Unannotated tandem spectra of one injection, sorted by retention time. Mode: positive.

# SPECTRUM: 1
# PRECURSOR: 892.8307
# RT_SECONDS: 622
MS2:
'88.113' '12'
'295.060' '1'
'323.093' '2'
'551.511' '1'
'552.509' '2'
'575.379' '5'
'575.483' '1'
'577.522' '5'
'579.528' '2'
'815.641' '2'
'827.658' '11'
'827.693' '2'
'832.755' '1'
'845.669' '1'
'857.709' '11'
'875.729' '5'
'875.886' '1'
'892.821' '100'

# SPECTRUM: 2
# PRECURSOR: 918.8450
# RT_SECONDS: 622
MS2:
'88.114' '13'
'612.883' '9'
'613.889' '100'
'614.893' '62'
'615.896' '4'
'918.843' '34'

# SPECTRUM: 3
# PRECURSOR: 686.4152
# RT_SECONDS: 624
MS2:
'343.015' '42'
'357.063' '17'
'367.337' '35'
'369.341' '18'
'431.088' '100'
'469.422' '30'
'686.425' '18'

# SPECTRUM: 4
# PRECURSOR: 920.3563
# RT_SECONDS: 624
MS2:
'612.883' '2'
'613.888' '25'
'614.891' '48'
'615.894' '52'
'616.900' '4'
'917.412' '1'
'920.348' '100'

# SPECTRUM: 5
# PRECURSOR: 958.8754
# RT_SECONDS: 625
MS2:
'59.063' '1'
'60.084' '1'
'102.129' '25'
'958.869' '100'

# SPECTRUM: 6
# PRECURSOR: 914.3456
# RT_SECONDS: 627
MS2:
'592.535' '2'
'593.532' '2'
'601.516' '2'
'608.860' '8'
'609.865' '89'
'610.872' '100'
'611.879' '75'
'612.883' '43'
'613.890' '19'
'614.892' '2'
'895.872' '2'

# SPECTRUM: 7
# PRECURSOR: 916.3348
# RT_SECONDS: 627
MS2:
'610.871' '5'
'611.877' '48'
'612.884' '44'
'613.889' '18'
'614.893' '2'
'916.335' '100'

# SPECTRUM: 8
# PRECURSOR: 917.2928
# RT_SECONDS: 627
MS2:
'611.876' '12'
'612.882' '100'
'613.889' '63'
'614.892' '7'

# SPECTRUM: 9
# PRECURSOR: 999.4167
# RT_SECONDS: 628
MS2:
'88.113' '9'
'100.114' '2'
'102.128' '17'
'103.132' '2'
'116.146' '2'
'372.099' '1'
'601.514' '1'
'841.742' '3'
'894.826' '3'
'894.867' '6'
'912.869' '2'
'914.230' '2'
'917.773' '2'
'930.785' '2'
'931.749' '5'
'931.790' '2'
'982.530' '6'
'999.423' '100'

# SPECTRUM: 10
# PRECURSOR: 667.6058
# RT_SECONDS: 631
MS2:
'135.116' '2'
'147.116' '3'
'148.120' '2'
'149.129' '2'
'161.130' '4'
'162.138' '2'
'177.156' '1'
'220.216' '1'
'243.209' '3'
'244.214' '2'
'258.227' '3'
'368.334' '2'
'369.349' '31'
'370.354' '75'
'371.358' '100'
'372.360' '44'
'650.574' '2'
'667.614' '80'

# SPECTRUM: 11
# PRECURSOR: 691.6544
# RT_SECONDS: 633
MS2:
'135.118' '3'
'147.118' '4'
'149.133' '2'
'161.133' '5'
'175.149' '3'
'189.164' '2'
'203.180' '2'
'215.180' '2'
'233.226' '2'
'243.211' '4'
'244.215' '2'
'257.226' '2'
'259.242' '2'
'287.274' '2'
'288.277' '2'
'369.350' '89'
'370.354' '100'
'674.593' '5'

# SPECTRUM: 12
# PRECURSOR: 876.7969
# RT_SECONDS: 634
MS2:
'239.236' '3'
'265.252' '8'
'313.273' '3'
'339.289' '4'
'575.500' '17'
'577.513' '100'
'578.525' '6'
'578.903' '5'
'579.091' '6'
'579.273' '5'
'579.456' '3'
'579.520' '8'
'603.529' '84'
'605.138' '3'
'605.534' '10'
'859.769' '22'
'873.995' '6'
'876.793' '60'

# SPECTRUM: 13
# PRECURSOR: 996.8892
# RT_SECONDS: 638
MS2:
'88.113' '11'
'369.345' '3'
'603.518' '1'
'671.481' '5'
'763.795' '1'
'864.544' '1'
'895.723' '1'
'895.774' '1'
'895.816' '1'
'961.691' '4'
'978.710' '1'
'979.697' '4'
'979.733' '11'
'979.797' '1'
'979.828' '7'
'979.877' '1'
'979.953' '2'
'996.891' '100'

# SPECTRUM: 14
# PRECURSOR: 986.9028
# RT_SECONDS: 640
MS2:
'88.113' '1'
'102.128' '18'
'369.348' '1'
'601.515' '1'
'603.538' '2'
'605.550' '1'
'639.573' '1'
'665.592' '1'
'969.841' '1'
'986.903' '100'

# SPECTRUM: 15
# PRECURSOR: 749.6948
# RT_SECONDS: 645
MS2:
'100.112' '17'
'101.116' '4'
'319.196' '9'
'320.199' '7'
'321.192' '2'
'369.353' '13'
'370.359' '12'
'371.355' '3'
'379.215' '3'
'380.233' '2'
'381.215' '2'
'630.540' '4'
'689.478' '3'
'697.575' '1'
'714.747' '2'
'732.761' '12'
'732.806' '4'
'749.698' '100'

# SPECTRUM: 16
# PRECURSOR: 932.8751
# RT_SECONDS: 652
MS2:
'602.518' '5'
'603.533' '74'
'604.531' '5'
'605.545' '10'
'606.567' '3'
'607.566' '3'
'630.554' '5'
'631.559' '19'
'632.571' '11'
'633.577' '100'
'634.573' '3'
'634.597' '3'
'635.591' '15'
'658.583' '3'
'659.593' '3'
'872.776' '5'
'914.917' '4'
'915.819' '4'

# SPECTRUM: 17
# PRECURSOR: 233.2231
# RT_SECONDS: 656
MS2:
'69.068' '2'
'69.964' '10'
'112.969' '2'
'113.948' '15'
'113.956' '2'
'114.951' '10'
'128.943' '10'
'132.065' '12'
'149.132' '24'
'154.974' '13'
'172.980' '41'
'172.989' '6'
'173.098' '15'
'174.105' '21'
'174.132' '12'
'198.121' '7'
'216.115' '14'
'233.225' '100'

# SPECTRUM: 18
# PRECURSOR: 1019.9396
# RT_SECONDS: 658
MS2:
'147.118' '1'
'161.132' '1'
'243.212' '1'
'259.243' '1'
'369.351' '45'
'649.583' '1'
'651.613' '1'
'731.671' '1'
'737.688' '3'
'937.812' '2'
'1019.948' '100'

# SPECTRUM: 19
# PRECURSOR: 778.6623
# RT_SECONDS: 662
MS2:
'116.144' '3'
'193.019' '4'
'209.011' '2'
'221.046' '15'
'237.038' '3'
'431.278' '2'
'461.287' '6'
'473.329' '26'
'489.323' '2'
'491.339' '3'
'713.572' '5'
'725.607' '10'
'731.583' '2'
'743.618' '100'
'760.624' '2'
'761.626' '17'
'761.804' '3'
'778.654' '81'

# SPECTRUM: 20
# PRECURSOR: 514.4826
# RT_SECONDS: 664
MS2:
'88.114' '85'
'100.111' '1'
'102.127' '4'
'116.143' '3'
'116.150' '2'
'289.964' '1'
'321.130' '2'
'328.216' '1'
'413.267' '15'
'437.253' '1'
'454.845' '1'
'461.428' '1'
'514.482' '100'

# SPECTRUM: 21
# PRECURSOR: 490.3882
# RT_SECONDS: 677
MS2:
'88.114' '9'
'100.113' '52'
'102.131' '3'
'149.021' '2'
'235.077' '1'
'260.240' '2'
'369.353' '4'
'369.375' '3'
'370.196' '1'
'370.353' '32'
'391.288' '2'
'407.263' '3'
'407.285' '2'
'407.326' '2'
'455.342' '1'
'473.304' '2'
'473.337' '5'
'490.383' '100'

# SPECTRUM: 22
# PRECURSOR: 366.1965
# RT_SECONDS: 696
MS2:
'88.113' '81'
'102.129' '2'
'201.046' '10'
'223.108' '2'
'257.211' '1'
'265.128' '1'
'265.167' '2'
'279.093' '100'
'279.183' '2'
'282.181' '3'
'283.177' '1'
'324.196' '1'
'331.251' '5'
'349.257' '2'
'366.200' '36'

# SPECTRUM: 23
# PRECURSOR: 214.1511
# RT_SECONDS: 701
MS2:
'69.964' '5'
'77.041' '4'
'85.041' '30'
'88.114' '15'
'89.117' '8'
'101.108' '4'
'112.967' '13'
'113.035' '42'
'113.951' '30'
'127.037' '16'
'127.087' '69'
'131.080' '5'
'154.977' '18'
'155.082' '43'
'172.108' '5'
'172.145' '6'
'172.988' '68'
'197.128' '100'

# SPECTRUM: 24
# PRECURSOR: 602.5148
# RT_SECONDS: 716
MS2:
'88.113' '46'
'217.122' '1'
'384.317' '1'
'385.315' '2'
'440.381' '1'
'441.387' '1'
'515.327' '1'
'525.210' '2'
'537.247' '2'
'542.204' '2'
'542.813' '1'
'542.895' '1'
'555.259' '1'
'585.340' '3'
'602.515' '100'

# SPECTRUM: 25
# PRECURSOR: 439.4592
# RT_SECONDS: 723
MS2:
'88.113' '100'
'89.116' '2'
'102.128' '12'
'116.143' '3'
'269.161' '5'
'338.207' '6'
'338.227' '1'
'352.191' '4'
'352.209' '2'
'352.230' '5'
'352.359' '18'
'361.847' '2'
'379.200' '3'
'379.246' '2'
'379.861' '2'
'398.292' '3'
'422.348' '5'
'439.460' '77'

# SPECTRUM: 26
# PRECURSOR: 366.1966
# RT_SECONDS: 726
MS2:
'84.082' '1'
'88.113' '77'
'102.128' '2'
'201.046' '10'
'223.106' '3'
'257.207' '1'
'279.093' '100'
'279.180' '2'
'283.172' '2'
'324.189' '2'
'331.255' '5'
'349.262' '1'
'349.288' '2'
'366.199' '34'

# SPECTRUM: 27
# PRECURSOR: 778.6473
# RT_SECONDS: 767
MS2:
'116.144' '2'
'193.016' '3'
'209.009' '2'
'221.047' '16'
'237.042' '3'
'461.290' '6'
'473.328' '28'
'489.323' '3'
'491.337' '3'
'701.574' '1'
'713.572' '3'
'725.609' '10'
'731.582' '3'
'743.618' '93'
'760.643' '3'
'761.629' '12'
'778.656' '100'

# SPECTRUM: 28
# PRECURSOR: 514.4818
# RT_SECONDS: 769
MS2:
'88.113' '78'
'102.133' '3'
'116.144' '3'
'123.089' '1'
'301.133' '2'
'376.811' '4'
'413.266' '46'
'427.259' '2'
'436.793' '1'
'454.232' '1'
'454.800' '1'
'454.859' '2'
'456.208' '1'
'479.407' '1'
'479.463' '1'
'497.380' '5'
'497.399' '1'
'514.480' '100'

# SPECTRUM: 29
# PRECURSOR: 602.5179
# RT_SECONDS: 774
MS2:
'88.113' '42'
'217.121' '1'
'384.321' '2'
'385.314' '1'
'413.267' '1'
'440.379' '1'
'441.383' '1'
'515.283' '1'
'525.214' '2'
'537.246' '2'
'540.937' '1'
'542.885' '1'
'555.239' '1'
'555.266' '2'
'602.515' '100'

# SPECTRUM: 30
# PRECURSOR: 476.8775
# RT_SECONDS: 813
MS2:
'88.114' '36'
'128.953' '26'
'263.018' '70'
'269.031' '68'
'311.158' '22'
'347.989' '23'
'356.935' '40'
'356.961' '35'
'388.965' '24'
'398.851' '61'
'398.906' '55'
'416.856' '100'
'416.903' '100'
'416.960' '38'
'432.963' '51'
'458.869' '30'
'458.889' '26'
'460.278' '98'

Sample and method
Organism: Homo sapiens
Run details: method: reversed-phase LC-MS, positive mode, QTOF; treatment: rest; material: plasma; clinical group: scleroderma, low risk of PAH
Dataset: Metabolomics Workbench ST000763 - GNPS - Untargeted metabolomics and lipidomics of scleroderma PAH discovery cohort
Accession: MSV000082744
